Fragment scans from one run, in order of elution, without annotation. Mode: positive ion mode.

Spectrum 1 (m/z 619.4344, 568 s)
289.029 25
291.082 35
343.261 104
345.199 28
347.154 210
359.161 24
409.235 29
415.199 185
483.318 40
493.324 999
495.301 906
533.345 29
547.327 30
549.311 113
551.294 663
563.322 306
583.453 43
600.597 21
601.439 290

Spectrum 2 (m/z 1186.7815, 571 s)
394.231 101
539.394 57
555.385 138
648.506 89
662.576 31
700.506 79
761.525 46
774.981 42
775.584 398
793.663 105
874.666 68
898.649 63
902.807 31
906.691 107
920.675 999
928.748 40
1019.720 220
1041.673 467
1059.770 37
1087.730 97
1158.893 41
1168.777 127

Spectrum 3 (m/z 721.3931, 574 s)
513.245 117
533.547 30
563.308 46
569.314 105
581.305 313
585.338 201
597.357 185
608.597 69
619.390 569
635.454 63
637.294 174
651.373 40
652.708 144
653.409 999
662.907 36
663.585 69
665.365 269
677.622 33
685.629 90
702.646 248
703.525 913
704.570 42

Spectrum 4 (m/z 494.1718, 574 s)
95.085 37
109.101 32
133.100 22
155.171 25
195.137 44
211.210 21
240.232 999
240.267 37
258.242 175
289.141 22
466.388 141

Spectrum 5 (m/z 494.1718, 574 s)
240.180 616
281.150 31
290.119 36
369.255 42
392.331 32
406.194 34
409.379 27
410.351 35
426.329 105
434.457 42
438.376 76
448.399 28
449.448 47
450.400 53
458.401 86
459.411 107
462.312 49
466.383 271
475.407 101
476.383 999
477.332 172
480.065 47

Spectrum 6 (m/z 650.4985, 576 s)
424.281 56
458.230 47
495.443 74
514.367 97
519.439 48
525.427 53
526.436 90
537.567 104
548.442 55
551.582 76
564.512 99
580.432 47
581.400 107
582.447 422
592.508 76
594.424 121
606.466 52
614.348 157
622.496 49
631.813 128
632.527 999
633.473 129

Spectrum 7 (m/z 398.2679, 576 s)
199.974 46
308.246 75
309.272 29
380.251 999
381.240 56

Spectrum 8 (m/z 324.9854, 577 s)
123.102 69
179.213 65
213.172 84
215.175 85
223.121 69
233.156 66
237.141 93
249.189 68
251.235 87
254.220 68
255.307 73
267.231 79
269.138 203
279.249 157
283.232 104
289.280 199
293.248 113
296.231 131
297.318 66
306.274 303
307.194 999
308.317 144

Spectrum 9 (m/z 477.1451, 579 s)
339.187 29
351.299 35
353.146 47
367.167 33
379.304 37
391.294 49
393.255 84
407.233 51
409.142 74
417.376 40
419.359 30
421.180 103
431.331 48
435.284 37
440.534 33
441.451 106
442.430 135
445.458 43
449.299 55
458.490 145
459.325 999
460.314 109

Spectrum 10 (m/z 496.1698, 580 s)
306.251 50
307.261 44
324.238 55
328.091 36
372.215 47
400.186 42
409.336 62
411.444 41
412.271 131
426.294 57
428.307 82
434.219 88
436.333 36
440.258 107
447.091 39
450.260 58
452.364 64
460.422 79
461.493 35
464.414 79
478.308 999
479.350 246

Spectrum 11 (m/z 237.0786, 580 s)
118.908 25
120.914 62
123.009 25
149.069 206
151.005 58
159.090 69
168.932 47
175.114 122
179.138 205
180.114 87
181.016 79
195.030 78
201.189 289
209.134 52
219.206 999

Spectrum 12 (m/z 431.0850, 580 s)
341.004 154
342.030 172
343.012 999
360.991 81
413.350 69

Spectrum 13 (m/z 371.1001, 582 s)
109.100 34
149.044 56
167.034 49
179.035 51
228.232 508
229.235 218
233.081 35
247.096 96
259.094 31
266.999 999
268.977 34
281.050 108
285.009 712
287.125 54
301.216 37
311.092 32
315.158 212
342.364 46
353.171 89
353.252 39
353.274 39
355.069 837

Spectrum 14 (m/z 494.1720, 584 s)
240.132 570
272.740 40
283.209 42
302.138 43
381.249 40
410.285 82
412.273 39
420.236 77
426.249 83
436.746 66
438.339 406
441.356 54
445.020 69
448.378 96
458.551 135
462.484 93
464.289 41
466.433 272
475.310 104
476.399 999
477.323 749
477.963 52

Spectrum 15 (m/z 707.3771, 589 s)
499.245 44
513.264 32
549.329 33
555.361 44
563.371 27
566.585 29
567.332 91
571.268 71
581.386 76
583.267 171
605.381 615
619.400 543
621.371 53
623.414 70
637.316 48
638.527 104
639.401 999
651.365 292
671.453 44
688.702 101
689.532 425
690.530 27

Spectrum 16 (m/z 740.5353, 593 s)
95.085 33
109.101 25
132.102 30
135.117 25
151.076 22
184.072 24
203.034 202
204.038 44
221.041 30
299.087 22
327.087 88
328.088 47
347.141 111
366.300 43
403.203 999
410.268 22
427.402 46
459.265 274
704.612 24

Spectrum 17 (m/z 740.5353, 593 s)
403.193 53
459.266 999
459.954 23
599.716 29
704.619 21
721.550 52
722.574 147
723.474 35

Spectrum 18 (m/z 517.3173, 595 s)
373.232 56
376.369 31
381.212 36
393.272 56
397.309 45
411.306 36
429.319 45
431.433 51
433.402 36
443.370 38
447.290 67
448.258 57
449.262 317
458.429 55
461.399 106
471.415 45
473.436 109
481.393 133
489.389 48
498.473 284
499.365 999
500.136 76

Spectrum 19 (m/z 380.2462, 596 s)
98.975 79
320.226 619
338.236 141
380.247 999

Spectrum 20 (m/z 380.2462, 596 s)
320.203 999
321.150 34
338.130 54
352.380 37
362.353 180
363.242 64

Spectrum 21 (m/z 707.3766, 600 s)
499.200 57
566.589 53
567.321 125
571.315 107
581.345 108
583.204 180
594.478 96
605.326 421
619.370 333
621.406 54
623.355 138
637.439 79
638.496 116
639.340 942
639.948 39
647.639 34
649.524 118
651.368 286
671.614 115
688.824 525
689.547 999
690.582 57

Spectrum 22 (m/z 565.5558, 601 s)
282.209 88
283.252 190
284.238 84
339.113 43
357.171 132
361.231 21
373.157 202
395.278 28
425.293 31
427.206 46
429.225 290
439.330 28
441.213 366
479.384 54
481.353 32
495.331 65
496.684 113
497.325 999
509.206 39
529.436 34
547.359 213
548.437 35

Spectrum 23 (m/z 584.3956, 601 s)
376.349 30
380.230 37
391.238 34
392.266 49
431.264 32
444.318 31
447.347 45
448.399 73
459.269 65
460.365 107
481.319 41
482.451 53
498.485 79
499.348 362
515.424 240
516.383 999
528.416 63
548.544 42
549.503 54
565.519 86
566.488 349
567.423 486

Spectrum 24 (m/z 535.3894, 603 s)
145.048 48
176.980 611
177.981 456
179.070 206
341.254 65
343.267 64
399.256 95
411.282 98
449.402 37
461.376 35
465.199 79
466.236 47
467.320 726
475.483 43
479.343 153
489.466 41
499.364 105
507.400 36
516.447 105
517.393 999
518.458 39
535.395 421

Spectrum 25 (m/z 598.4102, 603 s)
393.328 31
410.341 38
428.412 26
495.499 36
496.399 59
512.467 45
513.334 141
514.480 46
529.482 68
530.383 221
538.479 43
540.257 71
542.385 70
552.233 55
553.283 29
562.524 148
563.539 83
566.499 62
570.476 28
579.600 167
580.519 999
581.422 646

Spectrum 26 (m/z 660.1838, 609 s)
222.982 77
357.027 157
371.057 111
431.057 192
445.152 67
462.994 117
519.244 44
536.545 42
578.425 114
579.108 976
591.339 61
593.064 743
602.504 40
609.883 58
611.047 999
615.573 41
623.580 62
624.480 104
625.353 113
641.517 545
642.504 812
643.611 61

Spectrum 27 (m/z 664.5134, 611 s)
245.125 101
246.140 58
358.242 55
359.293 57
420.359 49
528.427 48
532.442 51
533.463 135
550.439 283
551.423 999
552.341 73
596.446 215
606.502 41
607.580 82
608.413 558
620.517 41
628.540 74
629.371 47
636.556 49
645.514 87
646.529 744
647.484 115

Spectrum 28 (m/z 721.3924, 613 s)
427.333 30
513.236 95
563.269 42
569.275 81
581.242 215
585.323 110
597.318 155
619.361 777
635.339 115
637.356 155
651.519 43
652.600 121
653.372 898
663.482 80
665.301 271
675.543 48
676.542 38
684.662 36
685.532 129
702.589 300
703.494 999
704.439 51

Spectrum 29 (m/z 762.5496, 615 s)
109.101 23
115.075 111
137.096 27
139.075 20
149.132 22
151.148 29
167.107 168
167.143 17
177.127 35
195.138 589
219.138 20
225.112 16
236.092 14
237.149 27
281.174 355
340.212 24
478.389 41
482.384 53
492.405 26
526.410 59
594.363 35
762.551 999

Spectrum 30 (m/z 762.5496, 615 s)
167.090 44
195.095 194
281.126 568
340.291 26
464.414 29
478.471 90
482.447 999
492.402 87
508.443 43
526.495 171
594.411 197
605.544 72
649.622 36
693.413 29
694.464 46
718.647 36
726.725 57
727.597 30
730.586 24
743.609 119
744.582 596
745.523 49

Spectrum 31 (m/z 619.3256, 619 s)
261.141 37
277.086 40
287.109 38
325.158 32
329.191 86
343.197 999
357.190 27
397.205 32
409.227 135
425.269 24
427.311 29
483.222 42
493.311 122
495.318 152
533.358 31
535.412 35
549.390 40
551.362 336
563.261 535
583.364 53
600.661 62
601.445 419

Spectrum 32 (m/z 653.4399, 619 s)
291.186 152
293.112 321
307.118 126
349.202 187
361.190 164
395.257 125
417.214 174
427.265 171
441.311 101
483.311 288
497.320 177
506.397 126
513.226 367
517.347 154
529.322 218
551.368 999
565.421 451
569.295 402
585.316 897
597.259 464
625.350 128
635.408 829

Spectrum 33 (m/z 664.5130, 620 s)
245.140 125
246.216 56
358.152 80
359.250 64
419.336 59
420.443 55
424.407 40
438.370 43
532.386 50
533.381 107
550.375 281
551.425 999
552.311 89
596.377 110
606.521 59
607.513 124
608.421 543
628.480 44
636.569 44
645.772 109
646.518 604
647.563 97

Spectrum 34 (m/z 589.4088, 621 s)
144.987 148
176.964 999
251.039 55
385.189 20
409.319 45
515.356 38
570.411 40
571.430 128

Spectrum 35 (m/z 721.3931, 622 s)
361.284 24
513.249 89
563.287 38
569.324 79
581.294 178
585.300 72
597.336 131
619.366 999
635.359 55
637.370 110
652.413 90
653.354 856
654.190 30
665.320 236
685.474 36
702.687 71
703.532 322

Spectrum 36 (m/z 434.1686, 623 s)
237.034 272
385.105 999
415.379 43
417.180 291

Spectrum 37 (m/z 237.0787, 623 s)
100.028 28
135.092 46
141.153 43
149.081 26
151.084 29
153.077 49
155.131 36
159.068 57
167.025 31
177.143 109
179.082 68
181.033 35
191.161 111
193.120 34
194.989 272
201.193 123
201.951 26
208.121 41
209.063 49
218.241 83
219.184 999

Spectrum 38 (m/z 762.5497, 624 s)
109.101 14
115.075 71
137.096 16
139.075 12
149.132 12
151.148 16
167.106 106
167.143 8
177.127 24
184.073 9
193.159 11
195.138 356
219.137 14
237.148 19
281.174 257
340.211 11
478.389 31
482.384 41
492.404 17
526.409 41
594.363 26
762.550 999

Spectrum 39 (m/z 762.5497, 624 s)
167.051 42
195.060 224
281.096 531
340.225 28
464.430 25
478.450 98
482.421 999
492.448 87
508.395 30
526.437 172
576.451 24
594.394 173
605.593 58
694.541 37
704.577 23
718.666 21
726.654 35
727.673 25
743.681 68
744.599 421
745.587 38

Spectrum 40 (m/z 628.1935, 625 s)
223.074 109
355.190 68
371.083 285
383.279 43
445.049 142
467.449 35
468.567 44
560.400 69
568.516 38
572.373 93
582.660 53
583.435 71
584.390 41
591.537 55
592.580 154
593.327 163
595.626 43
596.404 52
600.512 38
609.546 408
610.493 999
611.340 109

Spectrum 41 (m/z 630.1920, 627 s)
114.899 425
204.122 822
225.826 330
274.707 291
337.068 344
465.870 335
535.276 345
577.492 374
612.504 999

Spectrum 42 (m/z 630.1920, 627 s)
224.278 31
357.099 53
371.242 56
372.200 48
373.084 102
447.174 49
544.375 33
548.538 52
560.211 38
562.513 79
581.398 36
585.439 66
586.495 36
593.920 37
595.013 165
598.644 35
602.534 32
611.517 247
612.515 999
613.464 98
614.412 34
621.588 36

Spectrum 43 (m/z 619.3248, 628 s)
261.086 37
277.101 55
287.104 47
289.114 33
325.163 37
329.128 112
343.154 999
347.212 38
409.288 166
415.229 35
427.241 42
483.355 66
493.311 406
495.286 397
531.372 33
533.349 57
535.282 51
549.358 85
551.288 565
563.279 620
583.407 72
601.356 688

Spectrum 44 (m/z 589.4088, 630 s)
145.025 160
177.009 999
251.052 51
515.311 42
531.461 25
553.358 24
570.517 42
571.482 168

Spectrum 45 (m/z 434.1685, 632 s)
237.028 353
385.068 999
415.712 37
416.414 141
417.118 342

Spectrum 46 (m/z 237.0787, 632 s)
125.141 46
127.074 85
135.072 26
161.043 73
163.181 77
167.118 53
175.091 270
181.028 112
191.023 140
192.229 64
195.029 238
201.080 121
207.072 60
208.237 183
219.151 999

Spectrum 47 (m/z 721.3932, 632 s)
361.242 26
427.302 24
513.252 100
563.423 30
569.338 62
581.339 179
585.388 80
597.269 150
617.500 31
619.356 961
620.094 28
635.369 101
637.323 136
651.496 27
653.336 999
654.159 23
663.366 47
665.343 273
685.561 90
702.692 140
703.557 616
704.447 34

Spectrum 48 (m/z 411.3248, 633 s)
95.085 29
107.085 29
109.101 41
123.117 33
125.132 28
135.116 43
173.096 206
175.111 192
187.111 26
189.090 32
189.127 23
191.106 999
201.127 31
213.127 63
215.143 115
227.143 25
231.138 49
267.173 39
269.190 42
323.236 73
393.241 26
393.315 711

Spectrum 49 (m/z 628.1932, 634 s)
371.057 73
383.320 47
439.426 37
445.078 50
497.376 34
498.383 30
553.349 25
554.362 95
560.372 53
565.435 26
570.354 45
572.338 72
583.403 43
591.578 43
592.521 124
593.406 46
595.453 35
596.514 25
600.496 34
609.492 419
610.459 999
611.568 78

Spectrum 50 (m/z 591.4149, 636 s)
145.028 71
146.032 33
177.054 999
178.058 538
179.060 101
591.415 367

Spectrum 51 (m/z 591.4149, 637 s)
145.070 146
146.058 64
177.078 999
178.015 461
179.000 56
251.062 172
252.063 108
396.373 36
414.371 23
516.455 59
572.484 44
573.449 43

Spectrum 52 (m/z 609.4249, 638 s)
296.205 30
405.133 33
473.265 27
483.271 36
485.327 29
496.177 35
507.397 28
523.400 28
533.386 25
541.357 135
549.486 42
551.284 125
553.376 92
563.425 38
564.409 27
567.603 55
573.440 100
577.396 37
581.411 41
590.475 77
591.442 999
592.358 71

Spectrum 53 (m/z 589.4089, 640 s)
144.933 148
176.952 999
250.996 104
515.399 32
571.416 29

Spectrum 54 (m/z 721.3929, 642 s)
427.300 35
513.330 66
569.360 51
580.709 35
581.385 156
585.438 76
597.374 116
605.371 40
619.386 557
633.325 40
635.565 98
637.400 160
651.430 46
652.587 106
653.400 778
663.505 58
665.418 178
684.638 37
685.588 105
702.699 287
703.557 999
704.588 38

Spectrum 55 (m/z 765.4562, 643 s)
145.028 86
177.054 999
178.058 47
311.091 64
589.410 31
765.456 394

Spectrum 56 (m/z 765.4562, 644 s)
176.967 999
311.060 335
353.073 125
427.213 40
571.398 65
589.429 893
590.429 61
631.418 66
639.552 44
641.417 103
649.460 43
691.507 100
697.454 108
705.567 75
707.550 77
709.378 66
719.428 49
729.591 114
733.485 46
746.596 198
747.556 823
748.559 58

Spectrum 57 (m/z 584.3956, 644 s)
379.157 197
380.216 250
411.264 151
443.326 54
444.264 57
448.356 50
459.150 55
460.373 85
461.394 70
479.323 160
482.344 56
497.806 67
498.544 128
499.281 999
515.331 122
516.322 485
528.407 53
548.536 89
549.415 94
565.460 197
566.487 939
567.405 410

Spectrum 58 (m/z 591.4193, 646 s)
145.028 64
146.031 34
177.054 999
178.058 573
179.060 135
591.415 231

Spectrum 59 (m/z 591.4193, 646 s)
144.982 163
145.966 61
177.009 999
178.002 491
178.982 91
251.034 153
252.035 100
396.370 27
411.321 22
516.420 41
572.576 40
573.468 108

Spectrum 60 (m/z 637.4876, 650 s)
171.149 21
185.165 168
213.159 104
217.154 136
293.137 22
308.258 48
326.269 36
393.347 727
421.342 999
439.352 57
492.414 29
637.490 27

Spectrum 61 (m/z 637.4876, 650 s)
213.081 23
217.088 87
330.221 73
421.321 64
520.420 143
538.405 999
569.347 29
581.268 26
609.536 29
619.440 134
637.496 40

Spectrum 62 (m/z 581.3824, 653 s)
95.085 362
135.117 553
203.179 393
221.081 379
231.174 436
275.127 392
289.143 461
291.159 704
305.138 429
307.153 378
343.190 420
355.190 401
359.185 754
373.201 591
377.196 548
389.195 719
441.263 404
457.257 447
495.310 482
513.320 481
563.373 456
581.388 999

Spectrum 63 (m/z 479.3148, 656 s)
309.277 24
325.218 50
341.240 246
343.288 23
353.325 26
357.221 59
369.278 30
371.239 88
377.287 42
395.291 257
405.259 30
411.250 48
419.476 33
421.254 25
423.261 62
433.333 39
435.439 23
437.312 49
443.369 81
451.357 62
460.695 55
461.348 999

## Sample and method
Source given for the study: soil microbial community
Acquired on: LTQ Orbitrap Velos Pro
This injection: material: arid grassland soil; time: 10 min after wet-up; treatment: rewetting with water to 19% gravimetric water; method: LC-MS/MS positive mode, reversed-phase lipidomics
Study: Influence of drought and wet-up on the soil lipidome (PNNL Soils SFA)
